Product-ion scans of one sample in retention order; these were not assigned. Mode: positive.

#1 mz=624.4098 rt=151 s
above 70% of base peak: 562.3154 624.4175
30-70%: 59.0625 506.2857
below 10%: 184.0761 524.3032 580.3310 589.4547 607.4373 607.4965

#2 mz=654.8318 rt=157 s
above 70% of base peak: 581.2408 637.3013
30-70%: 638.3084
10-30%: 525.1795 582.2455
below 10%: 337.0241 393.0869 469.1184 526.1841 654.8354

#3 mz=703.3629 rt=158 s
above 70% of base peak: 643.3113
30-70%: 661.3183
10-30%: 662.2974
below 10%: 644.3085 659.4182 662.2549 679.3275 703.3540

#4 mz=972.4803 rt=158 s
above 70% of base peak: 637.3032
30-70%: 654.3310
10-30%: 581.2419 972.4827
below 10%: 525.1802 638.3082

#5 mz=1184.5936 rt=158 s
above 70% of base peak: 531.2749
30-70%: 1184.5961
10-30%: 548.3007
below 10%: 119.0861 263.1303 307.1175 397.2036 411.1772 637.3046 654.3379

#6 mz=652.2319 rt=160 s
above 70% of base peak: 635.2858
below 10%: 184.0751 321.1953 579.2286 581.2505 599.4670 637.2836 643.3074 644.2869 644.3137

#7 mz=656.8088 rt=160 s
above 70% of base peak: 639.3101
30-70%: 583.2472 637.3041
10-30%: 581.2416 582.2448 656.8098
below 10%: 525.1803 526.1824 527.1854 654.3284

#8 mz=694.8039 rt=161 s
above 70% of base peak: 637.3049 694.8068
30-70%: 581.2430 656.2800 686.2862
10-30%: 59.0631 579.5281 654.3314
below 10%: 634.4377 665.2725

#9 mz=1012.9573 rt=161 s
above 70% of base peak: 974.4269
30-70%: 376.3177 1012.9558
10-30%: 637.3017 893.2614 974.9359
below 10%: 581.2434 654.3127 659.2529 659.3007

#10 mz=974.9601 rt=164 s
above 70% of base peak: 637.3041 659.2847 974.9601
10-30%: 581.2423 638.3074 654.3287
below 10%: 639.3121 640.3105 655.3313 966.4521

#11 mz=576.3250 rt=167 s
above 70% of base peak: 531.2763
30-70%: 119.0855
10-30%: 263.1259 397.2018
below 10%: 133.0635 235.1492 307.1168 411.1766 558.4599 559.3091

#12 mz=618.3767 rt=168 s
above 70% of base peak: 618.3744
30-70%: 88.1129
below 10%: 119.0854 337.2339 338.2399 339.2519 340.2526 531.2751 559.1608 616.4911

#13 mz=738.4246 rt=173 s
above 70% of base peak: 738.4233
10-30%: 102.1280
below 10%: 60.0826 73.0640 145.1224 217.1824 289.2336 609.3359 659.3024 721.5607

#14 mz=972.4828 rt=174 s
above 70% of base peak: 637.3096
30-70%: 972.4887
10-30%: 654.3449
below 10%: 441.2999 553.2469 581.2329 654.3177 659.2915 659.3096 912.4081

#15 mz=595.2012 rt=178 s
above 70% of base peak: 595.2010
30-70%: 59.0623 414.9549 542.4500 560.4749
10-30%: 366.8400 554.2576 577.4892 578.4966
below 10%: 256.9688

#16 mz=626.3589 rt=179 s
above 70% of base peak: 626.3574
10-30%: 88.1123 433.3889 609.4003
below 10%: 165.0909 166.0942 432.3838 432.3979 433.3608 609.4820

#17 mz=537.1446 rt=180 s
above 70% of base peak: 269.1367 403.2052
30-70%: 355.0731 371.1015
10-30%: 211.0205 282.0565 330.9375 372.9429 430.0877 519.1337

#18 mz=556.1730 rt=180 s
above 70% of base peak: 373.0976 539.2527
30-70%: 357.0690 371.1010 556.1673
10-30%: 159.0798 223.0639 283.0486 355.0721 356.0731

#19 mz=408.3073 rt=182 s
above 70% of base peak: 221.1748 250.1769 408.3073
30-70%: 149.0228 391.2861
10-30%: 81.0187 178.1205 266.1728 362.3004 406.2972

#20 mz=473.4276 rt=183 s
above 70% of base peak: 88.1124
30-70%: 473.4218
10-30%: 59.0622
below 10%: 88.0764 420.3742

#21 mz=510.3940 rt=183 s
above 70% of base peak: 104.1064 184.0708
30-70%: 283.1763 493.3852 493.4111
10-30%: 124.9990 133.0838 432.3970 492.3416
below 10%: 492.3537

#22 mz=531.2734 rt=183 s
above 70% of base peak: 531.2723
30-70%: 119.0857
10-30%: 133.0649
below 10%: 135.0815 235.1454 243.0988 263.1277 307.1177 397.2021 411.1819

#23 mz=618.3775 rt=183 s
above 70% of base peak: 618.3730
30-70%: 88.1124
below 10%: 88.0806 119.0874 337.2357 338.2435 408.2956 531.2509 531.2950 601.3470

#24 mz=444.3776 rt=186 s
above 70% of base peak: 324.2280 444.3765
30-70%: 59.0618
10-30%: 310.2129 323.2237 342.2392 384.2512
below 10%: 309.2085 341.2400 409.3717

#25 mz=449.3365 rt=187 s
above 70% of base peak: 367.2816
30-70%: 59.0620 389.2521
10-30%: 104.9942 243.0205 407.2652 417.1530
below 10%: 307.2388 315.2260 329.2321

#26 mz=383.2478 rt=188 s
above 70% of base peak: 323.2253
10-30%: 341.2366 383.2512
below 10%: 324.2261

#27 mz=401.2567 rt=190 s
above 70% of base peak: 323.2279
10-30%: 109.1006 301.1733 383.2422 383.2637
below 10%: 59.0607 341.2345

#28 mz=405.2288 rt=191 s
above 70% of base peak: 405.2240
30-70%: 323.2274
10-30%: 345.2141
below 10%: 67.0543 151.1487 228.2022 341.2228 341.2413

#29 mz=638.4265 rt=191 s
above 70% of base peak: 638.4252
10-30%: 59.0621
below 10%: 415.3224 526.1672 542.2241 578.3632 582.2384 582.2612 621.3102 621.3396

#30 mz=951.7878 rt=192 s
above 70% of base peak: 667.5168
10-30%: 607.4924 891.7642 951.7855
below 10%: 309.2119 323.2236 341.2360 383.2497 685.5189 909.7626

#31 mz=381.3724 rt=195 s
above 70% of base peak: 323.2349
30-70%: 260.9543
10-30%: 121.0971 149.1314 341.2420
below 10%: 57.0728 83.0900 321.2938

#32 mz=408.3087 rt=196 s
above 70% of base peak: 149.0230 250.1770
30-70%: 221.1743 391.2851 408.3075
10-30%: 81.0196 167.0327 266.1725 279.1559 362.2997

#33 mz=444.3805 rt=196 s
above 70% of base peak: 59.0625 444.3784
30-70%: 324.2267
10-30%: 323.2249 342.2379
below 10%: 310.2120 328.2274 341.2343 381.3581 384.2520

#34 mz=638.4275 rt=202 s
above 70% of base peak: 638.4282
10-30%: 59.0624
below 10%: 353.1929 354.1883 394.0945 526.2028 578.1892 582.2565 582.2844 621.3100

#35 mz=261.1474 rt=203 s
above 70% of base peak: 98.9750
30-70%: 99.9809 158.9957
10-30%: 159.0325 160.0000 160.0385 177.0084 201.0248 201.0608 201.0768

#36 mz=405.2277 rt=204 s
above 70% of base peak: 405.2256
30-70%: 282.0525 298.0836 364.2507
10-30%: 207.0271 208.0325 223.0646 224.0602 281.0515 323.2250

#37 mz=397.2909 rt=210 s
above 70% of base peak: 397.2915
10-30%: 173.0406 285.1670
below 10%: 59.0626 88.1135 155.0308 256.9644 303.1729 337.2397 337.2924

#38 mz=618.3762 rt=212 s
above 70% of base peak: 618.3765
10-30%: 88.1128
below 10%: 88.0752 340.2556 413.2590 441.3248 531.2751 531.2964 590.3177 601.3297

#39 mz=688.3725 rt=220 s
above 70% of base peak: 671.3364 688.3675
30-70%: 431.2242 549.2657 551.2831
10-30%: 105.0712 149.0230 391.2887 411.2003 533.2650

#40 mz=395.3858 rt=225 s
above 70% of base peak: 395.3825
10-30%: 378.3303
below 10%: 59.0637 149.0250 150.0296 151.0271 152.0292 195.1236 196.1284 359.3618

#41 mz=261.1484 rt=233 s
above 70% of base peak: 98.9755
30-70%: 99.9794 158.9967
10-30%: 140.0009 141.0061 159.0324 159.9984 160.0351 201.0230 201.0649

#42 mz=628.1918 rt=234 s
above 70% of base peak: 355.0687 371.0998
30-70%: 628.1926
10-30%: 223.0629 266.9984 281.0521 341.0165 429.0888 445.1195
below 10%: 297.0817

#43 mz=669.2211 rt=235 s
above 70% of base peak: 669.2144
30-70%: 59.0629 652.3643
10-30%: 652.3383
below 10%: 279.0882 279.1066 354.1928 413.2611 595.2950 651.3512

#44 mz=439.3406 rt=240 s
above 70% of base peak: 439.3352
30-70%: 398.2954
10-30%: 214.9531 239.1538 240.1465 285.1646 333.3164 351.3181 397.2860 422.2715

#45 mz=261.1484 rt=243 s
above 70% of base peak: 98.9760
30-70%: 159.0329 160.0016
10-30%: 99.9792 140.0021 141.0062 158.9958 160.0372 201.0216 201.0595

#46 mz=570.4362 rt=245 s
above 70% of base peak: 570.4358
30-70%: 177.0908 489.4693 517.4577 535.4682
10-30%: 371.2226 553.4852
below 10%: 133.0645 499.4537 553.4161

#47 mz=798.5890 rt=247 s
above 70% of base peak: 391.2835
10-30%: 149.0232
below 10%: 113.1335 167.0346 261.1492 279.1595 408.3125 780.5499

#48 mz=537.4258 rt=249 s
above 70% of base peak: 59.0621 372.9428
30-70%: 282.0556 520.1664
10-30%: 310.9246 416.9259 477.3304 479.1929 504.0878 520.1334

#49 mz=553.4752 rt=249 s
above 70% of base peak: 489.4654 517.4610
30-70%: 255.2313 493.2600 535.4745
10-30%: 433.2451 433.2666 473.3509 499.4420 536.4680

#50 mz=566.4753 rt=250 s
above 70% of base peak: 369.3496
30-70%: 548.3721
10-30%: 88.1125
below 10%: 147.1171 161.1349 215.1770 219.1704 479.3770 548.3355 549.4283

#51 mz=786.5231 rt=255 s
above 70% of base peak: 786.5145
10-30%: 184.0732
below 10%: 59.0624 88.1143 185.0751 396.2897

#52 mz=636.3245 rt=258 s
above 70% of base peak: 619.2953
10-30%: 589.2869 636.3228
below 10%: 117.0109 417.2202 533.2170 563.2309

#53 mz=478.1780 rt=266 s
above 70% of base peak: 88.1128 371.1014
30-70%: 281.0508 355.0697
10-30%: 207.0318 221.0839 223.0630 266.9981 297.0815 478.1754

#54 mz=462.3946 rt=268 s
above 70% of base peak: 427.2482 444.3804 462.3915
10-30%: 166.0852 203.1041 341.0179 427.3559 429.0862
below 10%: 151.0751 178.9998

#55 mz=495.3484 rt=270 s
above 70% of base peak: 436.3092
30-70%: 376.2877
10-30%: 413.2664 495.3446
below 10%: 158.0125 377.2849 394.2982 413.2969 437.3137 439.2136

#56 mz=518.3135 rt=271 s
above 70% of base peak: 360.3224 518.3087
10-30%: 180.9784
below 10%: 89.0599 181.0542 338.3383 399.2619 465.3039

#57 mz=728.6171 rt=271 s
above 70% of base peak: 391.2834
30-70%: 149.0240
10-30%: 167.0343 279.1588
below 10%: 71.0879 113.1329 261.1478

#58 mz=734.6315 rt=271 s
above 70% of base peak: 397.2909
30-70%: 734.6231
10-30%: 285.1673 396.3940 397.3981 415.3011
below 10%: 59.0628 173.0426 344.3487 396.2872

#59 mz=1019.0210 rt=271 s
above 70% of base peak: 344.3502 681.6833
10-30%: 1019.0132
below 10%: 343.3494 680.6770

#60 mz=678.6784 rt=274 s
above 70% of base peak: 339.3450 340.3492 678.6841
30-70%: 338.3427 341.3526
10-30%: 341.0945
below 10%: 304.3082 322.3185 323.3223 324.3237

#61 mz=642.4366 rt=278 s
above 70% of base peak: 625.4078
30-70%: 625.3203 642.4338
10-30%: 119.0858 385.2946 505.3521
below 10%: 239.2360 487.3415 491.3351 569.2579

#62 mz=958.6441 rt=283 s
above 70% of base peak: 621.3064
30-70%: 958.6385
10-30%: 565.2467
below 10%: 271.2058 279.1142 335.1767 453.1221 509.1837

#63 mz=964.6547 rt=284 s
above 70% of base peak: 964.6487
30-70%: 627.3153
10-30%: 645.3246
below 10%: 344.3486 509.1772 621.3079 626.3224 638.3416 644.3145 961.5570

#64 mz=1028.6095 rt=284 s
above 70% of base peak: 621.3073
30-70%: 638.3338
10-30%: 1028.6080
below 10%: 335.1764 391.2832 509.1834 565.2437

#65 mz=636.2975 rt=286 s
above 70% of base peak: 619.2968
30-70%: 621.3007
10-30%: 337.1590 509.1887 553.0134 556.4455 618.5141
below 10%: 265.0950 494.9195 576.3158

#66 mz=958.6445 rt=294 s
above 70% of base peak: 621.3102
30-70%: 958.6458
10-30%: 338.3432
below 10%: 271.2067 279.1134 335.1776 338.2835 509.1847 565.2453

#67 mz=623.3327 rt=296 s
above 70% of base peak: 511.1905 567.2513
30-70%: 510.1867
10-30%: 223.0513 224.0544 336.1801 337.1837 454.1245 455.1277 566.2556

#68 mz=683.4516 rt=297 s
above 70% of base peak: 623.3159
30-70%: 622.3092
10-30%: 59.0630 510.1836 511.1898 567.2537 643.2941
below 10%: 336.1800 566.2332 621.3212

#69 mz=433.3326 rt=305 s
above 70% of base peak: 149.0242 433.3268
10-30%: 57.0737 71.0874 85.1022 127.1516 289.1841 293.1875 310.8952 319.2852

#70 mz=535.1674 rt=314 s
above 70% of base peak: 414.9544
30-70%: 256.9630
10-30%: 207.0294 223.0594 372.9279 440.1291
below 10%: 225.0431 341.0221 371.1122 398.0440

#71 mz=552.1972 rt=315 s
above 70% of base peak: 223.0637 445.1178
30-70%: 207.0318 281.0516 341.0182 355.0713 371.1004 429.0862 552.1960
10-30%: 535.1676

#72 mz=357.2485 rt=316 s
above 70% of base peak: 340.3568
30-70%: 357.2520
10-30%: 348.2420
below 10%: 88.0781 136.9331 162.9463 184.0750 236.2388 256.9663 338.9740

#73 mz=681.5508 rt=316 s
above 70% of base peak: 681.5526
10-30%: 622.4806
below 10%: 59.0601 468.4699 474.4728 492.4666 492.4778 498.4819 498.4959 621.3073

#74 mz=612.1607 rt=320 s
above 70% of base peak: 281.0497 355.0692 612.1621
30-70%: 297.0818
10-30%: 207.0325 223.0632 299.0599 371.1032 595.1316
below 10%: 373.0809

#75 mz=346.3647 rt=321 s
above 70% of base peak: 346.3669
10-30%: 329.2243
below 10%: 329.0016 329.0826 329.0904

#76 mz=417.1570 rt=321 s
above 70% of base peak: 417.1583
10-30%: 229.0043 305.0363 335.1827 357.2495
below 10%: 147.1161 215.1431 222.0130 357.2342 361.1046

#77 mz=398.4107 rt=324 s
above 70% of base peak: 59.0621
10-30%: 398.4146
below 10%: 162.9496 340.3540 381.3590 381.3782

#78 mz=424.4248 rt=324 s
above 70% of base peak: 59.0626
30-70%: 424.4218
below 10%: 239.1411 407.1627 407.3336

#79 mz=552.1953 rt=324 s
above 70% of base peak: 355.0700 371.1017
30-70%: 223.0645 281.0518 429.0876 445.1205 552.1949
10-30%: 207.0321 266.9981 341.0184

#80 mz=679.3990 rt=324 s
above 70% of base peak: 184.0739
30-70%: 59.0627
10-30%: 340.3622 621.3310 621.3649
below 10%: 125.0074 185.0776

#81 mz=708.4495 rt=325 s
above 70% of base peak: 525.5007 649.4996
30-70%: 88.1139
10-30%: 524.5075 621.3560 648.4561 648.4826 649.4653 678.4836 705.7780

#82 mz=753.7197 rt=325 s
above 70% of base peak: 388.3547
10-30%: 184.0718 413.2654 414.2671 723.5384 753.7185
below 10%: 104.1092 185.0749 664.4786

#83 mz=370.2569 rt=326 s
above 70% of base peak: 370.2584
10-30%: 162.9447 184.0729 262.2560 361.2511
below 10%: 162.9606 180.9621 222.0212 262.2341 353.3362

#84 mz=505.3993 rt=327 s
above 70% of base peak: 59.0626
10-30%: 447.4103

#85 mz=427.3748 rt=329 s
above 70% of base peak: 88.1123 185.1169 410.4097
10-30%: 59.0618 165.0901 203.1301 297.2372 315.2554 315.2654 367.3661

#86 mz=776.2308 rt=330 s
above 70% of base peak: 776.2307
30-70%: 355.0702 371.1009
10-30%: 281.0514 341.0182 429.0897 445.1202 503.1066 741.1936
below 10%: 223.0641

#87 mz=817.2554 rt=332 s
above 70% of base peak: 817.2582
10-30%: 219.1737
below 10%: 59.0626 179.1062 564.3497 632.3361 744.4584 782.5001 800.5089 800.5419

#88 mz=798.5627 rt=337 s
above 70% of base peak: 798.5577
10-30%: 184.0735 391.2840
below 10%: 113.1364 149.0234 167.0327 261.1526 279.1602 408.3195 615.5037

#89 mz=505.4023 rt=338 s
above 70% of base peak: 59.0633 505.4000
10-30%: 445.3620

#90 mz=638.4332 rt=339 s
above 70% of base peak: 621.3082
30-70%: 638.4253
10-30%: 88.1124 335.1743 509.1835 565.2399
below 10%: 279.1113 433.1530 453.1197 565.2598

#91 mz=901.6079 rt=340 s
above 70% of base peak: 901.6033
10-30%: 118.0869
below 10%: 117.1041 118.0444 118.1193 219.1659 603.5346 883.4607

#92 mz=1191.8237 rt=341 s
above 70% of base peak: 801.5494
10-30%: 219.1740 784.5240
below 10%: 728.4619 807.5138 1191.8257

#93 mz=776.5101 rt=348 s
above 70% of base peak: 776.5173
10-30%: 593.4517 717.4462
below 10%: 146.9820 184.0733 371.1024 429.0857 571.4734

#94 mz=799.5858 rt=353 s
above 70% of base peak: 391.2855 392.2857
30-70%: 149.0233 184.0750
10-30%: 150.0283 167.0337 279.1613 413.2613
below 10%: 409.3181 739.5526

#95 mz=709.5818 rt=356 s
above 70% of base peak: 709.5836
10-30%: 526.5156 650.5054
below 10%: 184.0689 496.5078 502.5042

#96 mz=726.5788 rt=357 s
above 70% of base peak: 667.4852
30-70%: 543.4935
10-30%: 542.4901 666.4843
below 10%: 146.9816 503.5010 724.2346

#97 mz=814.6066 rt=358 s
above 70% of base peak: 756.5540
10-30%: 184.0742 814.6067
below 10%: 627.5206 629.5352 631.4714 755.4600 780.5646 781.5571 807.5767

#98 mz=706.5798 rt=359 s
above 70% of base peak: 706.5820
30-70%: 184.0733
10-30%: 185.0763 186.0779
below 10%: 124.9992 187.0796 688.5748 703.5717 704.3380

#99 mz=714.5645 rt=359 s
above 70% of base peak: 703.5729
30-70%: 184.0731 573.4865 666.4786
10-30%: 542.4907
below 10%: 502.4875 502.5056 520.5039 685.0358 704.5745

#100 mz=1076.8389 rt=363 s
above 70% of base peak: 725.5545 1076.8423
10-30%: 666.4857
below 10%: 542.4919 666.4497 726.5398 726.5696 781.5663 782.5656 806.5645

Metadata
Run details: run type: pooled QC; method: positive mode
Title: Metabolomics Workbench ST000669 - GNPS - Characterization of Retinal Exudates in Coats Disease - lipid profile
MassIVE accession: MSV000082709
